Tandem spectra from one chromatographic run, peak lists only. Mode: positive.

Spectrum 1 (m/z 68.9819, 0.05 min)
dominant [> 70 %]: 64.985
minor [10–30 %]: 65.003

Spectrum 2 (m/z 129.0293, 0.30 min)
dominant [> 70 %]: 56.942
major [30–70 %]: 97.003 / 84.958 / 100.932 / 100.954
minor [10–30 %]: 55.934 / 72.937 / 69.068 / 68.983 / 83.006 / 69.032 / 81.946 / 55.000
trace [≤ 10 %]: 56.963 / 79.011 / 58.961 / 112.038 / 100.075 / 82.981

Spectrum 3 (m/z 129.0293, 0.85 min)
dominant [> 70 %]: 56.942
major [30–70 %]: 97.003 / 84.960 / 100.931
minor [10–30 %]: 83.008
trace [≤ 10 %]: 109.023 / 68.980 / 56.963 / 72.936 / 62.981 / 100.955 / 79.014 / 76.997 / 88.953 / 96.939 / 111.004 / 85.021 / 92.058

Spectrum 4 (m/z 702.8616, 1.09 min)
dominant [> 70 %]: 226.951
major [30–70 %]: 362.927
minor [10–30 %]: 430.914 / 294.938 / 158.965
trace [≤ 10 %]: 90.977

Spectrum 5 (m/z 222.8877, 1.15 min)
dominant [> 70 %]: 222.888
major [30–70 %]: 164.929
minor [10–30 %]: 96.921

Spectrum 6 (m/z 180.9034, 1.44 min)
dominant [> 70 %]: 180.904
minor [10–30 %]: 83.020
trace [≤ 10 %]: 120.965 / 171.127

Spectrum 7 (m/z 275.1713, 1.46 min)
dominant [> 70 %]: 82.946 / 96.921
major [30–70 %]: 144.101 / 238.876 / 180.903 / 124.936 / 116.104 / 238.851 / 83.021
minor [10–30 %]: 142.945 / 228.898 / 216.878
trace [≤ 10 %]: 215.010 / 212.852 / 216.894 / 97.890 / 112.957 / 238.949 / 82.994 / 140.125

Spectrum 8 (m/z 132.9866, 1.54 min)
dominant [> 70 %]: 132.987
minor [10–30 %]: 101.009
trace [≤ 10 %]: 88.951 / 101.044

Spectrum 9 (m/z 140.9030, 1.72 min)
dominant [> 70 %]: 82.944 / 80.947 / 140.901
trace [≤ 10 %]: 105.001 / 123.002 / 117.017 / 91.999 / 122.971

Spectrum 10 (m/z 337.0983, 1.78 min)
dominant [> 70 %]: 185.097
major [30–70 %]: 229.087 / 142.947 / 180.902
minor [10–30 %]: 60.081 / 282.841 / 337.097 / 186.105
trace [≤ 10 %]: 220.918 / 272.860 / 300.845 / 124.935 / 216.079 / 276.077 / 152.000 / 162.997 / 300.947 / 170.015 / 126.023 / 245.077 / 245.878 / 184.085 / 80.944 / 171.017 / 272.934

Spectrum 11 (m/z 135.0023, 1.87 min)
dominant [> 70 %]: 90.904
major [30–70 %]: 62.984
trace [≤ 10 %]: 90.955

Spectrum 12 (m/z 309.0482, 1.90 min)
dominant [> 70 %]: 173.011
major [30–70 %]: 128.985
minor [10–30 %]: 135.002 / 219.016 / 100.990 / 174.990 / 145.016
trace [≤ 10 %]: 210.987 / 201.007 / 218.926 / 218.953 / 254.929 / 136.005 / 138.906 / 82.941 / 80.947

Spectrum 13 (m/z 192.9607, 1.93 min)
dominant [> 70 %]: 135.002 / 192.961
major [30–70 %]: 174.991
trace [≤ 10 %]: 175.025 / 129.985 / 175.095

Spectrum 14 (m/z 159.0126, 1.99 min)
dominant [> 70 %]: 113.008 / 68.982
major [30–70 %]: 80.945
minor [10–30 %]: 55.018 / 79.020 / 136.930 / 113.986 / 98.983 / 141.005 / 69.017 / 104.977 / 81.017
trace [≤ 10 %]: 114.963 / 114.093 / 114.996 / 118.924 / 102.942 / 56.965 / 110.974 / 98.917 / 73.051

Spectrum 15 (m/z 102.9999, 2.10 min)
dominant [> 70 %]: 84.959
minor [10–30 %]: 102.999

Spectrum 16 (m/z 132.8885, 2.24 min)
dominant [> 70 %]: 114.988 / 88.968 / 101.008
major [30–70 %]: 132.889
minor [10–30 %]: 115.011 / 106.942 / 96.083 / 68.983 / 104.956 / 104.945 / 55.934
trace [≤ 10 %]: 115.035 / 88.989 / 115.119 / 100.929 / 90.929

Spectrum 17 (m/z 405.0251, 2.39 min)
dominant [> 70 %]: 236.998
major [30–70 %]: 132.987
minor [10–30 %]: 154.967
trace [≤ 10 %]: 147.004 / 169.034 / 82.944 / 350.923 / 273.004 / 231.006 / 131.007 / 262.917 / 220.986 / 220.921 / 271.033 / 343.012 / 299.019

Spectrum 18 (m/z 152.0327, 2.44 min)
dominant [> 70 %]: 59.072
major [30–70 %]: 135.026
minor [10–30 %]: 122.965

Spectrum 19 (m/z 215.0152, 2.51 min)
dominant [> 70 %]: 215.018
minor [10–30 %]: 178.897 / 168.946 / 118.920
trace [≤ 10 %]: 137.093

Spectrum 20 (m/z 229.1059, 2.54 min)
dominant [> 70 %]: 171.150
major [30–70 %]: 193.130 / 196.884
minor [10–30 %]: 196.921 / 178.880 / 210.982 / 136.930 / 210.929 / 182.930 / 211.863
trace [≤ 10 %]: 210.861 / 192.836 / 197.901 / 171.184 / 188.874 / 198.026 / 113.055

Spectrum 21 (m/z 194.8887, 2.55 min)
dominant [> 70 %]: 194.889
minor [10–30 %]: 158.991 / 148.982 / 176.968
trace [≤ 10 %]: 175.012 / 158.926 / 163.002 / 176.865 / 126.057 / 163.058 / 163.027 / 162.961

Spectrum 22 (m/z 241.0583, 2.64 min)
dominant [> 70 %]: 61.040 / 181.025
minor [10–30 %]: 84.959
trace [≤ 10 %]: 142.946 / 84.080 / 124.934 / 128.103 / 160.898

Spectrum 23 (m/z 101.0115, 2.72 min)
dominant [> 70 %]: 68.982
major [30–70 %]: 55.018
minor [10–30 %]: 72.937
trace [≤ 10 %]: 73.027 / 96.986 / 80.971 / 82.975 / 74.932

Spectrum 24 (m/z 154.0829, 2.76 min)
dominant [> 70 %]: 58.064 / 117.929 / 118.918 / 90.903
major [30–70 %]: 137.034 / 137.018 / 60.986
minor [10–30 %]: 114.973 / 85.942 / 89.904 / 136.930
trace [≤ 10 %]: 74.949 / 118.969

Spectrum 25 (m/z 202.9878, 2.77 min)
dominant [> 70 %]: 202.985 / 156.980
major [30–70 %]: 185.006
trace [≤ 10 %]: 82.941 / 170.986 / 104.959 / 143.016

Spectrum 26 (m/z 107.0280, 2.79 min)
dominant [> 70 %]: 107.027
minor [10–30 %]: 88.990 / 74.930 / 89.015 / 77.018
trace [≤ 10 %]: 90.997 / 88.952 / 59.005 / 78.992 / 89.956 / 78.930

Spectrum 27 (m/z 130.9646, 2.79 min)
dominant [> 70 %]: 84.960
minor [10–30 %]: 130.965
trace [≤ 10 %]: 86.094

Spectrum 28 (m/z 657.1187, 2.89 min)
dominant [> 70 %]: 657.120
major [30–70 %]: 528.079
minor [10–30 %]: 384.025 / 318.064 / 637.119 / 189.020
trace [≤ 10 %]: 223.008 / 639.103 / 332.028 / 300.057 / 62.980 / 400.019 / 506.859 / 511.062 / 350.041 / 508.026 / 581.059 / 616.146 / 274.059 / 582.078 / 500.606 / 651.096 / 399.034 / 453.025 / 407.386 / 635.127 / 220.993 / 366.015 / 384.895 / 640.092 / 449.127 / 384.711 / 349.980 / 352.043 / 639.285 / 516.070

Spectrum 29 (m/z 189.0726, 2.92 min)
dominant [> 70 %]: 189.071
major [30–70 %]: 100.990 / 84.958
minor [10–30 %]: 171.063 / 56.964 / 152.978 / 120.950 / 127.924 / 126.984
trace [≤ 10 %]: 81.000 / 113.077 / 143.004 / 153.850

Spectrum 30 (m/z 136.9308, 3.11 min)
dominant [> 70 %]: 136.930
trace [≤ 10 %]: 118.919 / 92.965 / 86.951

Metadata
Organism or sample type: Mus musculus
Acquired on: 6545 Q-TOF LC/MS
Treatment: ARDS, engineered EVs (IL10)
Health: ARDS
Material: bronchoalveolar lavage fluid
Extract: chloroform-methanol-water (1:3:1)
Latitude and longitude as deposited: 40.00 N, 83.02 W
Data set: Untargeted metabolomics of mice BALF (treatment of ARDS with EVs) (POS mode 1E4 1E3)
